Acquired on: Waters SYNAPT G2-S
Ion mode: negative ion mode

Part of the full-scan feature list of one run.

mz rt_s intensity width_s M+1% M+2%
217.087 267 1.7e3 15 - -
656.064 267 5.8e2 29 - -
467.049 267 4.7e2 32 - -
373.149 272 3.1e3 12 - -
481.242 272 2.9e3 34 36 -
443.155 272 2.1e3 24 - -
281.102 272 2.1e3 34 - -
475.217 272 1.8e3 13 - -
411.071 272 1.6e3 17 36 -
201.113 275 2.6e3 25 - -
225.113 275 2.6e3 25 - -
219.064 275 2.3e3 25 - -
247.074 275 1.9e3 17 - -
289.165 275 1.4e3 25 - -
377.180 275 1.4e3 25 - -
376.169 275 6.8e2 29 - -
841.345 275 3.2e2 37 - -
129.019 280 2.6e3 17 - -
364.048 280 1.2e3 12 - -
703.267 280 1.1e3 24 - -
411.892 280 8.0e2 29 - -
412.206 280 7.2e2 42 - -
318.138 280 6.8e2 22 - -
513.193 280 3.1e2 37 - -
505.100 284 2.6e3 12 - -
574.193 284 2.4e3 17 - -
273.077 284 1.9e3 37 - -
509.058 284 1.7e3 22 - -
447.221 284 1.6e3 25 - -
231.100 284 9.5e2 25 - -
843.325 284 9.2e2 22 - -
291.090 284 8.9e2 12 - -
395.189 284 5.8e2 25 - -
411.407 284 3.5e2 25 - -
359.080 289 2.8e3 24 - -
227.128 289 2.4e3 20 - -
495.079 289 1.9e3 20 - -
394.095 289 1.8e3 17 23 -
560.025 289 1.8e3 20 - -
277.165 289 1.3e3 29 - -
285.079 289 1.2e3 17 - -
249.111 289 1.1e3 12 - -
528.116 289 9.3e2 25 - -
819.268 289 8.9e2 44 - -
534.038 289 8.1e2 32 - -
541.263 292 2.3e3 17 - -
373.149 292 2.2e3 17 - -
445.170 292 1.2e3 20 - -
281.139 292 1.0e3 12 - -
389.176 292 6.2e2 20 - -
320.152 292 3.4e2 15 - -
327.144 296 2.9e3 29 - -
285.133 296 2.8e3 29 - -
449.202 296 2.8e3 15 - -
429.108 296 2.7e3 12 - -
403.112 296 2.4e3 20 - -
490.076 296 2.3e3 32 - -
415.145 296 2.0e3 44 - -
494.053 296 1.9e3 15 - -
305.015 296 1.7e3 20 - -
485.071 296 1.7e3 24 - -
549.114 296 1.6e3 25 - -
273.171 296 1.0e3 20 - -
519.146 296 7.2e2 20 - -
417.176 296 5.1e2 62 - -
395.133 301 3.2e3 20 19 -
463.120 301 1.3e3 20 - -
487.179 301 8.6e2 20 - -
262.111 301 6.0e2 17 - -
287.149 301 6.0e2 17 - -
313.036 301 5.9e2 20 - -
316.947 301 5.7e2 37 - -
293.102 304 1.8e3 17 - -
183.102 304 1.2e3 25 - -
421.113 304 1.1e3 17 - -
223.097 304 1.1e3 28 - -
307.028 304 8.7e2 28 - -
151.923 304 7.6e2 53 - -
253.145 304 6.8e2 32 - -
185.118 309 3.2e3 17 - -
137.097 309 1.9e3 20 - -
339.171 309 1.5e3 17 - -
267.160 309 1.3e3 24 - -
211.134 309 1.2e3 13 - -
521.161 309 1.1e3 25 - -
195.913 309 6.7e2 57 - -
376.164 309 5.5e2 32 - -
371.131 309 4.1e2 20 - -
447.185 312 2.6e3 20 15 -
257.175 312 1.7e3 20 - -
501.194 312 1.5e3 28 - -
469.168 312 9.3e2 17 - -
247.096 312 5.8e2 25 - -
419.189 312 3.0e2 44 - -
283.156 312 2.7e2 20 - -
219.063 317 2.8e3 15 - -
329.106 317 2.5e3 24 - -
345.063 317 2.1e3 12 - -
247.027 317 1.4e3 12 - -
567.069 317 1.1e3 24 - -
347.206 317 9.7e2 48 - -
271.165 317 7.4e2 32 - -
446.175 317 3.9e2 28 - -
213.114 317 2.8e2 41 - -
413.216 321 3.2e3 17 - -
347.170 321 2.1e3 25 - -
149.061 321 1.8e3 15 - -
263.005 321 1.5e3 20 - -
387.200 321 1.4e3 28 - -
181.123 321 7.2e2 37 - -
207.102 324 2.4e3 23 - -
239.092 324 1.7e3 15 - -
412.203 324 1.1e3 28 - -
275.090 324 9.9e2 20 - -
515.210 324 9.2e2 28 - -
130.966 324 8.3e2 69 - -
427.120 324 3.7e2 25 - -
272.128 329 3.2e3 13 - -
112.986 329 2.8e3 48 - -
272.096 329 1.6e3 13 - -
471.145 329 1.6e3 17 - -
457.206 329 1.3e3 17 - -
235.926 329 1.3e3 28 - -
276.126 329 1.3e3 17 - -
180.973 329 9.2e2 40 - -
341.032 329 5.5e2 73 - -
289.885 329 5.2e2 48 - -
174.956 332 2.4e3 62 - -
145.931 332 1.6e3 90 - -
341.157 332 1.4e3 32 - -
497.199 332 1.4e3 23 - -
239.902 332 1.3e3 50 - -
248.960 332 9.6e2 40 - -
243.879 332 7.4e2 53 - -
101.941 332 6.9e2 77 - -
242.943 332 6.1e2 33 - -
146.961 332 4.1e2 57 - -
381.152 332 3.6e2 17 - -
395.133 337 2.8e3 20 - -
386.188 337 2.3e3 45 - -
361.186 337 2.3e3 13 - -
320.153 337 1.7e3 28 - -
219.065 337 1.6e3 17 - -
257.166 337 1.2e3 24 - -
271.116 337 8.5e2 20 - -
253.108 337 7.5e2 17 - -
197.118 337 4.2e2 28 - -
451.069 337 3.1e2 23 - -
365.196 341 2.9e3 12 - -
451.122 341 2.4e3 15 - -
273.043 341 1.7e3 13 - -
181.086 341 1.5e3 24 - -
289.067 341 1.4e3 53 - -
137.097 341 1.1e3 28 - -
499.177 341 1.0e3 35 - -
283.050 341 6.3e2 25 - -
495.124 345 2.6e3 24 - -
217.017 345 2.6e3 17 - -
385.168 345 1.4e3 25 - -
363.201 345 1.4e3 41 - -
421.148 345 7.2e2 15 - -
379.138 345 7.1e2 28 - -
807.295 349 1.6e3 15 - -
455.107 349 1.4e3 28 - -
461.201 349 1.2e3 63 - -
325.128 349 1.1e3 42 - -
453.137 349 1.0e3 53 - -
133.014 349 1.0e3 24 - -
372.147 349 9.1e2 20 - -
353.031 349 8.4e2 15 - -
467.152 349 7.7e2 25 - -
447.191 349 4.9e2 15 - -
247.094 349 3.9e2 20 - -
451.155 352 1.7e3 28 - -
391.159 357 2.5e3 17 - -
427.156 357 1.3e3 15 - -
495.181 357 7.8e2 20 - -
496.065 361 3.2e3 17 - -
103.004 361 2.7e3 20 - -
199.133 361 2.5e3 17 - -
131.035 361 2.3e3 17 - -
399.128 361 1.8e3 17 - -
284.150 361 1.6e3 21 - -
449.237 361 1.5e3 20 - -
114.028 361 1.2e3 29 - -
373.095 361 1.0e3 34 - -
349.148 361 9.1e2 17 - -
265.144 361 6.8e2 49 - -
269.175 366 3.1e3 22 - -
513.193 366 2.4e3 34 - -
481.204 366 2.0e3 17 - -
514.282 366 1.9e3 25 - -
435.128 366 1.4e3 17 - -
457.168 366 1.2e3 44 - -
459.185 366 9.4e2 29 - -
413.143 369 2.9e3 42 - -
385.111 369 2.6e3 17 - -
549.309 369 2.2e3 25 - -
425.143 369 2.2e3 41 - -
348.147 369 1.8e3 37 - -
247.073 369 1.5e3 21 - -
343.175 369 1.4e3 41 - -
476.154 374 2.4e3 24 - -
293.138 374 1.9e3 62 - -
331.212 374 1.5e3 29 - -
360.147 374 1.2e3 24 - -
463.216 378 2.0e3 26 - -
445.169 378 1.7e3 37 - -
385.222 378 1.1e3 84 - -
253.144 381 2.7e3 46 - -
241.144 381 2.3e3 21 - -
229.144 381 2.0e3 46 - -
479.189 381 1.7e3 84 - -
465.178 381 1.4e3 41 - -
397.186 386 3.1e3 29 - -
297.170 386 2.8e3 24 - -
371.170 386 2.7e3 24 - -
362.163 386 2.1e3 24 - -
350.163 386 1.7e3 26 - -
487.217 386 1.7e3 50 - -
433.239 386 1.6e3 34 - -
348.183 386 1.6e3 36 - -
475.253 386 1.5e3 62 - -
491.211 386 1.4e3 42 - -
547.273 386 1.4e3 29 - -
485.200 386 1.4e3 41 - -
279.160 386 1.2e3 38 - -
283.154 386 1.1e3 63 - -
399.200 386 1.1e3 58 - -
357.190 386 9.0e2 50 - -
541.192 390 3.1e3 34 - -
469.169 390 3.0e3 29 - -
249.112 390 2.9e3 50 - -
401.180 390 2.8e3 41 - -
255.159 390 2.8e3 46 - -
285.170 390 2.4e3 33 - -
311.149 390 2.3e3 29 - -
501.232 390 2.0e3 62 - -
209.118 390 2.0e3 38 - -
423.165 390 1.8e3 50 - -
489.233 390 1.7e3 50 - -
362.159 390 1.5e3 41 - -
543.242 390 1.0e3 34 - -
533.294 395 1.6e3 45 - -
496.156 395 1.4e3 33 - -
313.164 399 2.2e3 46 - -
374.163 399 1.7e3 55 - -
467.165 399 1.7e3 33 - -
412.168 399 1.5e3 45 - -
367.211 403 3.1e3 24 - -
530.296 403 3.0e3 29 - -
232.058 403 2.8e3 41 - -
181.123 403 2.7e3 17 - -
155.108 403 2.1e3 29 - -
581.258 403 1.6e3 29 - -
343.212 403 1.6e3 58 - -
315.125 403 1.6e3 43 - -
239.165 403 1.4e3 70 - -
237.149 403 1.3e3 29 - -
253.181 403 1.3e3 16 - -
481.167 403 1.2e3 26 - -
371.242 403 1.1e3 67 - -
555.277 403 9.7e2 50 - -
519.314 407 1.9e3 33 - -
327.217 407 1.4e3 70 - -
605.291 407 1.1e3 16 - -
267.159 411 2.4e3 21 - -
349.200 411 1.8e3 43 - -
485.272 411 1.3e3 24 - -
369.227 416 1.9e3 87 - -
311.185 416 1.7e3 41 - -
626.359 416 1.3e3 29 - -
365.161 416 1.3e3 29 - -
351.217 416 1.3e3 45 - -
287.611 419 3.2e3 25 42 -
643.130 419 3.0e3 24 - -
497.273 419 2.4e3 72 - -
497.235 419 2.1e3 79 - -
339.181 419 1.8e3 38 - -
395.241 419 1.7e3 17 - -
241.180 419 1.4e3 24 - -
503.283 419 1.3e3 38 - -
525.196 419 1.2e3 38 - -
517.298 424 2.5e3 33 41 -
513.231 424 2.3e3 41 - -
499.253 424 2.3e3 45 - -
491.244 424 1.8e3 41 - -
427.232 424 1.5e3 41 - -
323.187 424 8.1e2 61 - -
393.226 424 7.5e2 53 - -
225.066 428 2.3e3 21 - -
377.215 428 1.0e3 21 - -
429.248 428 9.9e2 46 - -
475.289 428 7.4e2 25 - -
370.157 433 3.0e3 17 - -
343.175 433 2.9e3 21 - -
241.144 433 2.0e3 33 - -
501.268 433 1.7e3 41 - -
419.265 433 1.1e3 17 - -
379.192 433 9.9e2 33 - -
489.304 433 9.3e2 25 - -
399.183 433 9.2e2 21 - -
431.263 433 9.1e2 37 - -
515.311 433 8.9e2 34 - -
531.315 433 8.0e2 25 - -
517.130 436 2.9e3 29 - -
471.222 436 2.9e3 25 - -
403.137 436 2.6e3 12 - -
442.215 436 2.5e3 49 - -
195.139 436 2.1e3 25 - -
501.304 436 1.2e3 37 - -
239.075 436 1.1e3 38 - -
585.115 436 9.0e2 24 - -
187.007 436 7.6e2 209 - -
309.206 436 7.2e2 41 - -
505.300 436 6.3e2 41 - -
347.186 436 5.9e2 29 - -
457.242 440 3.1e3 34 - -
495.258 440 2.9e3 49 39 -
433.242 440 2.8e3 24 23 -
311.168 440 1.8e3 34 - -
503.321 440 1.6e3 41 36 -
516.317 440 1.6e3 12 - -
352.166 440 6.4e2 25 - -
491.226 445 2.3e3 20 - -
521.071 445 2.2e3 20 - -
535.251 445 2.1e3 46 - -
469.242 445 1.9e3 70 - -
333.191 445 1.9e3 29 - -
351.162 445 1.6e3 61 - -
357.189 445 1.3e3 20 - -
489.211 445 1.2e3 32 - -
237.149 445 9.6e2 20 - -
515.319 445 7.2e2 29 - -
253.180 445 5.7e2 37 - -
521.237 445 4.6e2 20 - -
395.169 448 3.2e3 12 - -
225.061 448 3.1e3 37 - -
255.159 448 3.0e3 24 - -
345.191 448 2.7e3 32 - -
307.154 448 2.4e3 20 - -
459.259 448 2.2e3 32 41 -
445.278 448 1.7e3 20 - -
433.279 448 1.4e3 12 - -
309.170 448 1.2e3 25 - -
239.084 448 1.0e3 37 - -
457.279 448 1.0e3 41 - -
471.112 448 9.1e2 17 - -
246.576 448 4.6e2 48 - -
527.319 448 3.4e2 28 - -
393.191 453 2.5e3 32 - -
265.144 453 1.8e3 20 - -
479.262 453 1.7e3 41 - -
281.175 453 1.6e3 17 - -
383.206 453 1.5e3 13 - -
359.206 453 1.3e3 28 - -
328.158 453 1.3e3 17 - -
351.179 453 1.2e3 17 - -
335.186 453 1.2e3 17 - -
519.278 453 7.5e2 37 - -
461.181 453 5.0e2 20 - -
251.165 453 4.0e2 20 - -
493.242 457 3.0e3 44 - -
209.154 457 2.2e3 17 - -
481.279 457 1.6e3 44 33 -
593.367 457 1.6e3 17 - -
377.232 457 1.5e3 17 - -
505.335 457 1.4e3 24 - -
353.198 457 1.2e3 25 - -
537.268 457 1.2e3 32 - -
405.189 457 7.7e2 25 - -
174.956 457 6.7e2 57 - -
257.079 457 6.7e2 77 - -
475.250 457 4.6e2 20 - -
333.206 457 4.3e2 32 - -
277.143 461 1.5e3 41 - -
461.274 461 1.1e3 28 - -
471.294 461 9.2e2 28 - -
449.214 461 8.9e2 24 - -
225.069 461 8.8e2 40 - -
483.294 461 8.6e2 37 - -
385.187 461 7.9e2 32 - -
459.294 461 5.7e2 24 - -
469.278 465 2.6e3 41 23 -
679.363 465 1.1e3 24 - -
513.303 465 1.0e3 33 - -
305.175 465 7.5e2 32 - -
509.232 465 5.0e2 24 - -
145.931 465 5.0e2 25 - -
257.175 468 2.3e3 17 - -
595.381 468 9.9e2 28 - -
211.170 468 6.0e2 15 - -
423.273 468 5.6e2 33 - -
283.192 473 3.0e3 25 - -
347.206 473 1.8e3 24 - -
315.253 473 1.3e3 16 - -
399.201 473 1.1e3 20 - -
379.211 473 1.0e3 57 - -
223.170 473 7.4e2 28 - -
485.313 473 6.7e2 25 - -
